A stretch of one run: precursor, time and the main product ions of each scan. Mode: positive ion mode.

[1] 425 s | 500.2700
#Peak m/z	norm. int.
439.2202	999
457.2159	949
482.2693	178

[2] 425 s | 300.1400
#Peak m/z	norm. int.
151.0303	95
225.1698	159
235.2173	103
240.1707	123
254.2556	134
254.9159	85
258.1657	108
264.0984	187
282.2799	999
283.2794	306

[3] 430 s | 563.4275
#Peak m/z	norm. int.
247.1673	110
283.1885	33
339.2510	999
563.4287	437

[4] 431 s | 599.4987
#Peak m/z	norm. int.
273.0951	197
319.2148	90
375.0699	106
470.1399	999
517.3602	97
526.0809	422
541.2147	92
580.6485	97
581.3347	562
582.4020	319

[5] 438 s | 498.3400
#Peak m/z	norm. int.
104.1068	48
184.0735	999
185.0770	420
186.0778	312
498.3440	38

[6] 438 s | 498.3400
#Peak m/z	norm. int.
183.9753	931
184.9670	402
185.9877	249
478.2919	45
479.2515	307
480.2486	999

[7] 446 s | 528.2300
#Peak m/z	norm. int.
96.0806	999
184.0735	641
387.2896	54
528.2277	221

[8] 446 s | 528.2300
#Peak m/z	norm. int.
183.9486	632
241.1132	52
378.1203	103
387.2682	217
433.0240	46
448.2453	52
469.2189	49
472.1053	113
509.3752	43
510.2886	999

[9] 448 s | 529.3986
#Peak m/z	norm. int.
184.0209	999
185.0045	219
511.4004	311
512.3735	811

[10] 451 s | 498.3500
#Peak m/z	norm. int.
104.1069	395
105.1102	117
184.0735	999
185.0770	372
186.0778	248
480.3354	70
498.3460	131

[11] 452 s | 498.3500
#Peak m/z	norm. int.
104.0518	76
183.9987	298
185.0004	99
185.9979	30
478.5795	43
479.2817	999
480.2576	437

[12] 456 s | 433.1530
#Peak m/z	norm. int.
215.1060	112
223.0217	87
244.9662	93
271.1925	82
279.1129	276
321.0382	260
335.1459	709
377.0789	999
415.3702	31

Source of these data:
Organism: Homo sapiens
Acquired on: LTQ Velos ETD
Preparation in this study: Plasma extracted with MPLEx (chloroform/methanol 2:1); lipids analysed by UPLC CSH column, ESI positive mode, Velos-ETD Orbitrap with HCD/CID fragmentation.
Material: blood plasma
Method: LC-MS/MS lipidomics, positive mode
Clinical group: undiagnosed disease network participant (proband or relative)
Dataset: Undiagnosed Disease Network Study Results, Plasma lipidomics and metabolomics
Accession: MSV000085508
